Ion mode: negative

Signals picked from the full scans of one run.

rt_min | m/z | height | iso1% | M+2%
3.59 | 909.322 | 4.1e0 | - | -
3.60 | 102.942 | 1.2e1 | - | -
3.61 | 112.985 | 5.1e0 | - | -
3.62 | 172.831 | 9.6e0 | - | -
3.62 | 146.934 | 9.1e0 | - | -
3.63 | 151.041 | 2.6e1 | - | -
3.63 | 784.152 | 1.4e1 | - | -
3.63 | 121.033 | 1.3e1 | - | -
3.63 | 118.996 | 8.2e0 | - | -
3.64 | 170.830 | 1.1e1 | - | -
3.64 | 358.032 | 1.4e1 | - | -
3.64 | 1153.304 | 9.1e0 | - | -
3.64 | 125.874 | 6.2e0 | - | -
3.66 | 137.009 | 4.6e1 | - | -
3.66 | 132.866 | 9.1e0 | - | -
3.67 | 729.253 | 1.0e1 | - | -
3.68 | 521.194 | 5.1e1 | - | -
3.68 | 115.916 | 6.1e0 | - | -
3.69 | 683.254 | 3.8e1 | - | -
3.69 | 502.037 | 1.3e1 | - | -
3.69 | 177.015 | 6.1e0 | - | -
3.70 | 492.106 | 2.8e1 | - | -
3.70 | 510.099 | 2.3e1 | - | -
3.70 | 582.188 | 1.1e1 | - | -
3.72 | 102.949 | 1.9e1 | - | -
3.74 | 857.140 | 5.1e1 | - | -
3.74 | 385.120 | 2.5e1 | - | -
3.74 | 866.072 | 1.2e1 | - | -
3.74 | 358.038 | 9.6e0 | - | -
3.75 | 828.101 | 3.5e1 | - | -
3.75 | 830.109 | 2.6e1 | - | -
3.75 | 893.063 | 1.5e1 | - | -
3.75 | 834.125 | 2.2e1 | - | -
3.75 | 161.043 | 1.4e1 | - | -
3.76 | 183.016 | 1.4e1 | - | -
3.76 | 611.147 | 1.3e1 | - | -
3.77 | 170.827 | 1.1e1 | - | -
3.77 | 121.027 | 8.1e0 | - | -
3.78 | 134.986 | 9.1e0 | - | -
3.81 | 578.099 | 1.5e1 | - | -
3.82 | 535.998 | 2.7e1 | - | -
3.83 | 388.125 | 5.4e1 | - | -
3.83 | 447.054 | 5.1e1 | - | -
3.83 | 811.300 | 4.8e1 | - | -
3.83 | 856.144 | 3.7e1 | - | -
3.83 | 539.021 | 3.4e1 | - | -
3.83 | 277.073 | 3.2e1 | - | -
3.83 | 358.020 | 1.6e1 | - | -
3.83 | 631.939 | 1.2e1 | - | -
3.84 | 863.132 | 5.2e1 | - | -
3.84 | 528.026 | 5.0e1 | - | -
3.84 | 841.196 | 4.9e1 | - | -
3.84 | 484.042 | 4.5e1 | - | -
3.84 | 881.148 | 4.4e1 | - | -
3.84 | 609.171 | 3.2e1 | - | -
3.84 | 922.126 | 3.2e1 | - | -
3.84 | 266.082 | 2.9e1 | - | -
3.84 | 896.108 | 2.8e1 | - | -
3.84 | 535.038 | 2.6e1 | - | -
3.84 | 149.023 | 1.5e1 | - | -
3.84 | 420.082 | 1.2e1 | - | -
3.85 | 807.203 | 5.1e1 | - | -
3.85 | 511.974 | 4.8e1 | - | -
3.85 | 518.979 | 4.4e1 | - | -
3.85 | 970.072 | 4.1e1 | - | -
3.85 | 520.008 | 3.9e1 | - | -
3.85 | 555.965 | 2.0e1 | - | -
3.85 | 858.124 | 1.5e1 | - | -
3.85 | 449.049 | 1.0e1 | - | -
3.85 | 441.031 | 8.1e0 | - | -
3.86 | 805.200 | 2.8e1 | - | -
3.86 | 439.034 | 2.7e1 | - | -
3.86 | 969.067 | 2.1e1 | - | -
3.86 | 537.004 | 2.1e1 | - | -
3.86 | 151.036 | 1.2e1 | - | -
3.87 | 581.190 | 3.6e1 | - | -
3.87 | 115.923 | 9.1e0 | - | -
3.88 | 716.108 | 4.0e1 | - | -
3.89 | 755.211 | 4.6e1 | - | -
3.89 | 717.117 | 3.3e1 | - | -
3.89 | 145.931 | 7.0e0 | - | -
3.91 | 498.080 | 4.9e1 | - | -
3.91 | 447.047 | 3.0e1 | - | -
3.91 | 102.949 | 1.8e1 | - | -
3.91 | 382.967 | 1.2e1 | - | -
3.92 | 475.044 | 4.6e1 | - | -
3.92 | 476.051 | 3.1e1 | - | -
3.92 | 117.930 | 6.0e0 | - | -
3.93 | 429.137 | 2.7e1 | - | -
3.93 | 577.981 | 2.5e1 | - | -
3.93 | 627.943 | 1.5e1 | - | -
3.94 | 442.126 | 1.0e1 | - | -
3.95 | 102.946 | 1.6e1 | - | -
3.97 | 846.115 | 9.1e0 | - | -
3.97 | 549.082 | 5.1e1 | - | -
3.97 | 170.830 | 1.7e1 | - | -
3.97 | 939.299 | 4.4e0 | - | -
3.98 | 427.092 | 3.6e1 | - | -
3.98 | 769.213 | 3.5e1 | - | -
3.98 | 440.038 | 2.8e1 | - | -
3.98 | 611.149 | 2.5e1 | - | -
3.98 | 179.068 | 2.3e1 | - | -
4.00 | 357.134 | 4.1e1 | - | -
4.00 | 209.043 | 2.5e1 | - | -
4.00 | 1256.325 | 1.1e1 | - | -
4.01 | 734.128 | 2.0e1 | - | -
4.02 | 501.134 | 1.5e1 | - | -
4.02 | 121.029 | 1.4e1 | - | -
4.02 | 486.021 | 9.1e0 | - | -
4.03 | 421.163 | 4.5e1 | - | -
4.03 | 153.091 | 3.7e1 | - | -
4.03 | 352.102 | 3.5e1 | - | -
4.03 | 112.978 | 4.1e0 | - | -
4.03 | 975.367 | 4.5e1 | - | -
4.03 | 195.066 | 3.0e1 | - | -
4.03 | 587.188 | 1.4e1 | - | -
4.03 | 103.920 | 9.1e0 | - | -
4.04 | 739.189 | 2.2e1 | - | -
4.05 | 991.367 | 4.4e1 | - | -
4.06 | 134.865 | 9.1e0 | - | -
4.06 | 117.930 | 8.1e0 | - | -
4.08 | 262.859 | 7.1e0 | - | -
4.08 | 118.990 | 5.8e0 | - | -
4.08 | 474.105 | 4.6e1 | - | -
4.08 | 162.988 | 9.1e0 | - | -
4.08 | 134.041 | 8.1e0 | - | -
4.08 | 839.309 | 3.0e0 | - | -
4.09 | 179.055 | 7.4e0 | - | -
4.10 | 102.950 | 2.2e1 | - | -
4.10 | 769.235 | 1.0e1 | - | -
4.10 | 149.057 | 9.1e0 | - | -
4.11 | 535.179 | 1.9e1 | - | -
4.11 | 100.935 | 5.1e0 | - | -
4.12 | 748.126 | 2.0e1 | - | -
4.12 | 521.186 | 1.1e1 | - | -
4.12 | 784.116 | 8.1e0 | - | -
4.12 | 386.122 | 7.3e0 | - | -
4.14 | 134.990 | 1.2e1 | - | -
4.14 | 206.967 | 1.1e1 | - | -
4.14 | 389.119 | 8.1e0 | - | -
4.14 | 433.206 | 1.8e1 | - | -
4.14 | 546.129 | 7.1e0 | - | -
4.15 | 551.170 | 3.3e1 | - | -
4.15 | 146.937 | 1.3e1 | - | -
4.15 | 151.046 | 7.1e0 | - | -
4.15 | 487.119 | 5.1e0 | - | -
4.16 | 567.133 | 4.4e1 | - | -
4.16 | 183.013 | 1.9e1 | - | -
4.16 | 657.661 | 1.8e1 | 56 | -
4.16 | 573.084 | 1.2e1 | - | -
4.17 | 675.111 | 1.3e1 | 69 | -
4.17 | 134.865 | 7.7e0 | - | -
4.18 | 1359.345 | 3.2e1 | 78 | -
4.18 | 461.144 | 1.9e1 | - | -
4.18 | 649.656 | 1.7e1 | - | -
4.18 | 103.918 | 1.1e1 | - | -
4.19 | 975.352 | 5.1e0 | - | -
4.19 | 351.153 | 4.2e1 | - | -
4.19 | 659.116 | 3.6e1 | - | -
4.19 | 209.045 | 3.0e1 | - | -
4.19 | 307.170 | 1.4e1 | - | -
4.19 | 424.058 | 5.1e0 | - | -
4.20 | 115.919 | 1.1e1 | - | -
4.20 | 178.977 | 4.9e0 | - | -
4.21 | 551.178 | 4.4e1 | - | -
4.21 | 534.161 | 2.5e1 | - | -
4.21 | 163.037 | 1.2e1 | - | -
4.21 | 133.015 | 9.3e0 | - | -
4.21 | 206.974 | 6.1e0 | - | -
4.22 | 769.204 | 3.9e1 | - | -
4.22 | 477.064 | 1.1e1 | - | -
4.22 | 112.985 | 5.1e0 | - | -
4.23 | 132.871 | 1.0e1 | - | -
4.24 | 174.822 | 6.1e0 | - | -
4.25 | 389.122 | 3.4e1 | - | -
4.25 | 389.127 | 4.4e1 | - | -
4.25 | 662.207 | 3.6e1 | - | -
4.25 | 718.020 | 1.4e1 | - | -
4.25 | 100.934 | 8.1e0 | - | -
4.26 | 160.037 | 3.8e1 | - | -
4.26 | 695.068 | 3.0e1 | - | -
4.26 | 682.033 | 2.2e1 | - | -
4.26 | 703.046 | 8.1e0 | - | -
4.27 | 262.072 | 5.4e1 | - | -
4.27 | 701.067 | 1.4e1 | - | -
4.27 | 597.149 | 1.0e1 | - | -
4.28 | 161.047 | 2.3e1 | - | -
4.28 | 113.023 | 1.3e1 | - | -
4.28 | 116.052 | 1.1e1 | - | -
4.28 | 719.033 | 9.0e0 | - | -
4.28 | 607.127 | 6.9e0 | - | -
4.29 | 696.153 | 2.8e1 | - | -
4.29 | 410.001 | 1.8e1 | - | -
4.29 | 460.139 | 8.4e0 | - | -
4.30 | 101.024 | 3.0e1 | - | -
4.30 | 602.643 | 8.1e0 | - | -
4.30 | 103.918 | 1.4e1 | - | -
4.30 | 145.925 | 7.0e0 | - | -
4.31 | 581.190 | 4.9e1 | - | -
4.31 | 1359.356 | 3.2e1 | 78 | -
4.31 | 657.158 | 2.3e1 | - | -
4.32 | 170.831 | 1.1e1 | - | -
4.32 | 190.934 | 6.3e0 | - | -
4.33 | 168.839 | 7.1e0 | - | -
4.33 | 477.046 | 6.1e0 | - | -
4.34 | 116.929 | 3.6e1 | - | -
4.35 | 725.198 | 7.1e0 | - | -
4.35 | 778.265 | 1.1e1 | - | -
4.36 | 943.341 | 4.3e1 | - | -
4.36 | 160.847 | 6.1e0 | - | -
4.36 | 945.329 | 5.3e0 | - | -
4.37 | 125.875 | 1.1e1 | - | -
4.38 | 134.865 | 9.1e0 | - | -
4.39 | 179.055 | 2.8e1 | - | -
4.39 | 523.218 | 2.6e1 | - | -
4.40 | 431.188 | 5.1e1 | - | -
4.40 | 371.101 | 2.0e1 | - | -
4.40 | 113.026 | 1.1e1 | - | -
4.40 | 132.867 | 8.1e0 | - | -
4.41 | 480.103 | 5.0e1 | - | -
4.41 | 162.978 | 7.1e0 | - | -
4.42 | 223.059 | 1.7e1 | - | -
4.43 | 521.195 | 4.3e1 | - | -
4.43 | 134.990 | 7.2e0 | - | -
4.44 | 739.205 | 3.5e1 | 37 | -
4.44 | 117.929 | 9.1e0 | - | -
4.44 | 190.928 | 7.1e0 | - | -
4.45 | 419.138 | 4.2e1 | - | -
4.46 | 112.983 | 5.1e0 | - | -
4.46 | 102.947 | 1.7e1 | - | -
4.46 | 367.174 | 1.5e1 | - | -
4.46 | 799.307 | 1.1e1 | - | -
4.46 | 455.094 | 6.1e0 | - | -
4.47 | 137.008 | 5.2e1 | - | -
4.47 | 617.256 | 4.3e1 | - | -
4.47 | 729.231 | 1.4e1 | - | -
4.47 | 830.329 | 1.2e1 | - | -
4.48 | 145.931 | 9.1e0 | - | -
4.48 | 492.101 | 7.7e0 | - | -
4.51 | 543.056 | 5.1e1 | - | -
4.52 | 578.985 | 4.8e1 | - | -
4.52 | 223.096 | 3.0e1 | - | -
4.52 | 525.057 | 2.8e1 | - | -
4.52 | 1025.290 | 2.5e1 | - | -
4.52 | 777.259 | 2.1e1 | - | -
4.52 | 121.028 | 1.0e1 | - | -
4.52 | 385.148 | 5.2e1 | - | -
4.52 | 116.929 | 4.3e1 | - | -
4.52 | 465.071 | 3.1e1 | - | -
4.52 | 466.069 | 3.1e1 | - | -
4.52 | 600.111 | 1.7e1 | - | -
4.54 | 587.227 | 2.6e1 | - | -
4.55 | 179.049 | 9.1e0 | - | -
4.56 | 508.060 | 9.1e0 | - | -
4.57 | 421.163 | 4.4e1 | - | -
4.57 | 520.072 | 3.1e1 | - | -
4.57 | 861.289 | 1.0e1 | - | -
4.57 | 172.835 | 8.4e0 | - | -
4.57 | 526.114 | 2.6e1 | - | -
4.57 | 115.919 | 1.3e1 | - | -
4.57 | 145.934 | 1.0e1 | - | -
4.58 | 102.945 | 2.0e1 | - | -
4.59 | 723.203 | 1.3e1 | - | -
4.59 | 611.209 | 7.1e0 | - | -
4.60 | 631.047 | 1.7e1 | - | -
4.60 | 722.073 | 1.1e1 | - | -
4.61 | 666.040 | 5.3e1 | - | -
4.61 | 431.096 | 4.1e1 | - | -
4.62 | 693.100 | 2.0e1 | - | -
4.62 | 672.082 | 1.5e1 | - | -
4.63 | 702.018 | 3.1e1 | - | -
4.63 | 668.045 | 2.1e1 | - | -
4.63 | 747.995 | 1.2e1 | - | -
4.64 | 907.310 | 2.0e1 | - | -
4.65 | 633.272 | 3.0e1 | - | -
4.66 | 205.127 | 6.1e0 | - | -
4.66 | 630.271 | 6.1e0 | - | -
4.67 | 427.191 | 2.9e1 | - | -
4.67 | 618.102 | 2.8e1 | - | -
4.67 | 153.091 | 1.6e1 | - | -
4.67 | 729.225 | 1.0e1 | - | -
4.67 | 804.243 | 8.1e0 | - | -
4.68 | 555.144 | 7.1e0 | - | -
4.68 | 610.092 | 1.9e1 | - | -
4.68 | 575.107 | 1.0e1 | - | -
4.69 | 621.128 | 1.9e1 | - | -
4.70 | 183.014 | 1.3e1 | - | -
4.70 | 146.938 | 1.2e1 | - | -
4.70 | 523.217 | 6.1e0 | - | -
4.72 | 781.297 | 4.9e1 | 58 | -
4.72 | 116.929 | 4.3e1 | - | -
4.72 | 136.870 | 7.8e0 | - | -
4.73 | 172.829 | 1.6e1 | - | -
4.73 | 206.969 | 1.0e1 | - | -
4.74 | 771.235 | 4.8e1 | - | -
4.74 | 454.015 | 4.1e1 | - | -
4.74 | 117.929 | 8.9e0 | - | -
4.74 | 779.269 | 4.1e0 | - | -
4.74 | 820.329 | 7.1e0 | - | -
4.75 | 103.919 | 1.2e1 | - | -
4.75 | 797.217 | 4.1e0 | - | -
4.76 | 718.254 | 1.9e1 | - | -
4.76 | 174.828 | 7.1e0 | - | -
4.76 | 815.240 | 4.1e0 | - | -
4.76 | 808.264 | 3.0e0 | - | -
4.77 | 717.271 | 4.2e1 | - | -
4.77 | 102.947 | 2.3e1 | - | -
4.77 | 496.055 | 1.9e1 | - | -
4.77 | 207.009 | 1.6e1 | - | -
4.78 | 354.107 | 1.3e1 | - | -
4.78 | 115.919 | 1.1e1 | - | -
4.78 | 761.259 | 5.1e0 | - | -
4.79 | 777.252 | 6.1e0 | - | -
4.79 | 464.150 | 2.1e1 | - | -
4.80 | 101.022 | 1.5e1 | - | -
4.81 | 387.170 | 4.1e1 | - | -
4.81 | 543.993 | 3.6e1 | - | -
4.81 | 517.057 | 3.4e1 | - | -
4.81 | 585.190 | 2.6e1 | - | -
4.81 | 193.052 | 2.2e1 | - | -
4.81 | 170.833 | 1.8e1 | - | -
4.81 | 558.064 | 1.6e1 | - | -
4.81 | 388.162 | 7.1e0 | - | -
4.81 | 118.993 | 5.1e0 | - | -
4.82 | 345.116 | 2.3e1 | - | -
4.82 | 132.868 | 6.1e0 | - | -
4.83 | 503.146 | 1.2e1 | - | -
4.84 | 218.873 | 8.1e0 | - | -
4.84 | 803.241 | 7.1e0 | - | -
4.84 | 837.277 | 4.1e0 | - | -
4.85 | 168.839 | 1.3e1 | - | -
4.85 | 103.917 | 1.1e1 | - | -
4.87 | 183.018 | 1.3e1 | - | -
4.88 | 505.124 | 2.3e1 | - | -
4.88 | 489.950 | 2.0e1 | - | -
4.89 | 499.913 | 4.1e1 | - | -
4.89 | 457.000 | 3.0e1 | - | -
4.89 | 764.037 | 2.6e1 | - | -
4.89 | 1094.117 | 2.3e1 | - | -
4.89 | 479.107 | 2.0e1 | - | -
4.89 | 1125.053 | 1.9e1 | - | -
4.89 | 512.186 | 1.2e1 | - | -
4.89 | 306.079 | 1.0e1 | - | -
4.90 | 770.033 | 4.8e1 | - | -
4.90 | 1467.114 | 2.6e1 | - | -
4.90 | 787.986 | 1.6e1 | - | -
4.90 | 549.130 | 1.5e1 | - | -
4.90 | 168.836 | 1.5e1 | - | -
4.90 | 206.095 | 1.2e1 | - | -
4.90 | 338.058 | 5.4e1 | - | -
4.90 | 665.133 | 4.9e1 | - | -
4.90 | 207.026 | 4.1e1 | - | -
4.90 | 747.048 | 3.8e1 | - | -
4.90 | 695.141 | 3.8e1 | - | -
4.90 | 357.131 | 3.7e1 | - | -
4.90 | 832.999 | 3.5e1 | - | -
4.90 | 1465.143 | 3.1e1 | - | -
4.90 | 533.168 | 2.1e1 | - | -
4.90 | 804.006 | 2.0e1 | - | -
4.90 | 595.132 | 1.8e1 | - | -
4.90 | 1079.104 | 1.7e1 | - | -
4.90 | 1143.062 | 1.5e1 | - | -
4.90 | 840.987 | 9.1e0 | - | -
4.91 | 178.063 | 5.3e1 | - | -
4.91 | 209.041 | 4.9e1 | - | -
4.91 | 518.130 | 3.7e1 | - | -
4.91 | 166.060 | 3.5e1 | - | -
4.91 | 777.045 | 2.0e1 | - | -
4.92 | 1075.135 | 4.6e1 | - | -
4.92 | 711.140 | 4.6e1 | - | -
4.92 | 342.112 | 2.4e1 | - | -
4.92 | 524.991 | 1.3e1 | - | -
4.92 | 1043.188 | 1.3e1 | - | -
4.92 | 829.954 | 1.1e1 | - | -
4.92 | 358.034 | 1.1e1 | - | -
4.92 | 153.054 | 1.0e1 | - | -
4.92 | 726.066 | 1.0e1 | - | -
4.93 | 562.129 | 3.1e1 | - | -
4.93 | 650.176 | 2.4e1 | - | -
4.93 | 563.125 | 2.3e1 | - | -
4.93 | 170.833 | 2.1e1 | - | -
4.93 | 430.960 | 1.7e1 | - | -
4.94 | 766.025 | 3.9e1 | - | -
4.94 | 473.971 | 2.8e1 | - | -
4.94 | 183.014 | 1.7e1 | - | -
4.95 | 351.156 | 3.6e1 | - | -
4.95 | 350.012 | 1.1e1 | - | -
4.96 | 819.253 | 2.3e1 | - | -
4.96 | 499.923 | 2.2e1 | - | -
4.96 | 342.101 | 1.9e1 | - | -
4.96 | 222.915 | 8.1e0 | - | -
4.96 | 710.131 | 6.1e0 | - | -
4.97 | 748.056 | 1.8e1 | - | -
4.97 | 739.050 | 1.8e1 | - | -
4.98 | 163.041 | 3.6e1 | - | -
4.98 | 1127.059 | 1.8e1 | - | -
4.98 | 116.004 | 1.8e1 | - | -
4.99 | 526.008 | 4.2e1 | - | -
4.99 | 231.939 | 2.3e1 | - | -
4.99 | 135.045 | 2.1e1 | - | -
